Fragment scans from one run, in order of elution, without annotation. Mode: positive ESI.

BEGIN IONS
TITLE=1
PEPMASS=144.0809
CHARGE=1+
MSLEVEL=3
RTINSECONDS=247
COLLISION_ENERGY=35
144.081 100
115.054 7
116.063 6
117.070 5
128.050 5
142.066 5
103.055 4
91.054 2
87.274 2
131.210 2
56.000 2
END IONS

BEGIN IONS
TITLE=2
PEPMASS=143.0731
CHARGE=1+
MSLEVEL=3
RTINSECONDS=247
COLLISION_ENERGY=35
143.073 100
115.055 13
116.062 11
103.054 6
117.071 5
128.050 5
80.715 3
64.390 3
126.901 3
123.499 3
END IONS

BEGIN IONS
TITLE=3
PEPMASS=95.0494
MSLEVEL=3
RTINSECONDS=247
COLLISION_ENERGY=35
77.039 100
89.039 66
95.050 35
72.298 27
60.922 27
END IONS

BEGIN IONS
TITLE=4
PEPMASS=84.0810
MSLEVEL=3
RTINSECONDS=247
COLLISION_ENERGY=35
84.081 100
56.050 34
82.065 6
55.054 6
67.054 3
75.143 2
END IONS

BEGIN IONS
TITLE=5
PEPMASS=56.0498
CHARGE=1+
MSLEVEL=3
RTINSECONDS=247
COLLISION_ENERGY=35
54.435 100
END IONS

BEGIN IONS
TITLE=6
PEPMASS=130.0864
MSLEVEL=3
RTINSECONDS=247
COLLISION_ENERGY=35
84.081 100
50.993 75
END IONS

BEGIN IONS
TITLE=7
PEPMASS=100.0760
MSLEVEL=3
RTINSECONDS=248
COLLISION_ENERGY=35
100.076 100
56.050 42
75.156 8
55.386 7
55.054 7
END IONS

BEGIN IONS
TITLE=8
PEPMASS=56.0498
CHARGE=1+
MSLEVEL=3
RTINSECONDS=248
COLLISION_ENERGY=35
56.050 100
56.113 31
END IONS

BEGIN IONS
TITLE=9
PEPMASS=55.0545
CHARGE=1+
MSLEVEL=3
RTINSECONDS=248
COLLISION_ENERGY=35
50.855 100
51.119 83
END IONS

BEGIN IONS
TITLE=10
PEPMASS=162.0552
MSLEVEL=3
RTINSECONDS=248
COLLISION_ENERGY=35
162.055 100
144.045 31
116.050 23
148.173 6
71.181 5
96.159 5
99.843 4
END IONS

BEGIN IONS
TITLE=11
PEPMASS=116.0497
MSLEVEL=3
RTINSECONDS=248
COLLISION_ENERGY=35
89.039 100
116.050 79
63.023 8
90.035 3
70.066 2
65.039 2
70.257 1
72.399 1
END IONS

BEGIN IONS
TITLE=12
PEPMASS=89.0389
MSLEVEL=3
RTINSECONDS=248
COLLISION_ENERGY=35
89.039 100
63.023 66
54.432 3
57.533 3
72.067 3
50.198 3
END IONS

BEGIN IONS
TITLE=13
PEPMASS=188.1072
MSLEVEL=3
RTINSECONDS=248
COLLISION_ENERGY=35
188.107 100
144.081 20
107.073 8
95.049 6
178.269 5
172.074 5
148.180 5
94.065 5
145.088 4
160.110 3
178.298 3
55.154 3
107.339 3
177.987 2
END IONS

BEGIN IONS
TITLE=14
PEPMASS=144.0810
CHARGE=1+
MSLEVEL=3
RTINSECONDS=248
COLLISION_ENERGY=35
144.081 100
103.054 8
128.050 2
62.607 2
56.011 1
66.084 1
END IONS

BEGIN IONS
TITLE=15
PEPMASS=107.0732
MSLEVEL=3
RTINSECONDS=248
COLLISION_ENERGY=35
92.050 100
107.073 65
65.039 19
89.039 10
77.220 10
68.631 10
END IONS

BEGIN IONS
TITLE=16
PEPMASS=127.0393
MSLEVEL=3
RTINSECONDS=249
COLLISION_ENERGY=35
127.039 100
109.029 11
53.039 11
85.233 3
89.431 3
END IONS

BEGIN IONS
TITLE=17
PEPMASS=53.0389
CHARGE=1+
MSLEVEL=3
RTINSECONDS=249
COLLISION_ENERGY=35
51.023 100
53.039 45
END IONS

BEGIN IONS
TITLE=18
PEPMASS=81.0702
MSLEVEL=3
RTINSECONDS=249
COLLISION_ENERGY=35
53.039 100
79.054 65
81.071 41
57.033 30
52.173 27
71.779 24
END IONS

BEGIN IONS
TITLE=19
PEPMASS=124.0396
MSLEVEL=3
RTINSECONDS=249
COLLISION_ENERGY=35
124.040 100
80.049 46
78.034 31
96.045 13
52.390 4
END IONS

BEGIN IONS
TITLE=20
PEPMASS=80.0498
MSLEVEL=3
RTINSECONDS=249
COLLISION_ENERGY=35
80.050 100
53.039 15
78.035 2
END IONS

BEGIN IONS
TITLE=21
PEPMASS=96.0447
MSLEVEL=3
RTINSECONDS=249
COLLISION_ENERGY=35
96.044 100
78.034 15
68.050 12
61.034 4
END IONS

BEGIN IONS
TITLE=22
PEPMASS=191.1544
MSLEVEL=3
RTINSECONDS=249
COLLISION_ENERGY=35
191.154 100
178.275 6
148.180 5
END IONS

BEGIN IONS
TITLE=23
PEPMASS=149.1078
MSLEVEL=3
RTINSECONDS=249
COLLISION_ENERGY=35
149.107 100
108.066 16
66.296 15
END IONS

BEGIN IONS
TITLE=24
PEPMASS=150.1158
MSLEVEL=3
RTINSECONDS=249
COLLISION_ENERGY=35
109.076 100
148.192 90
121.425 74
98.258 71
END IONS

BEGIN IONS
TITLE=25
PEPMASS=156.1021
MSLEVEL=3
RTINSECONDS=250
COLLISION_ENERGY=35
53.826 100
82.224 88
97.733 86
END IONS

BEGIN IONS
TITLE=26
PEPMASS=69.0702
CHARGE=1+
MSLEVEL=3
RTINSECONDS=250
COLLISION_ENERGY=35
51.023 100
65.039 93
53.039 91
END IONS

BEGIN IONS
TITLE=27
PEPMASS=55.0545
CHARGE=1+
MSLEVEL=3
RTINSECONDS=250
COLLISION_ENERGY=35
51.023 100
53.039 51
51.321 47
50.328 42
END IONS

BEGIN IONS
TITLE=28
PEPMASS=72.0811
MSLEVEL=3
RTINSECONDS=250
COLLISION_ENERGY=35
72.081 100
57.058 22
55.055 17
70.066 15
56.050 14
END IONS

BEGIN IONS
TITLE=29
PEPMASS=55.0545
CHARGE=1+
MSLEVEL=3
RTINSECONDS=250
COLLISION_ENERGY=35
50.634 100
51.848 97
52.993 94
END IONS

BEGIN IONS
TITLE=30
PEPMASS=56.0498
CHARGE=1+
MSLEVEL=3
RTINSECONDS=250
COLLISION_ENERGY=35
56.050 100
END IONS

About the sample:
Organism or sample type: Homo sapiens
Acquired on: Thermo Fusion Tribrid Orbitrap
Material: feces
Extract: 80% methanol with 0.1% formic acid
Sample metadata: chromatography: Reversed phase; BEH C18 column (2.1 × 100 mm, 1.7 µm particle size; ); treatment: defined diet
Project: Global profiling for human feces
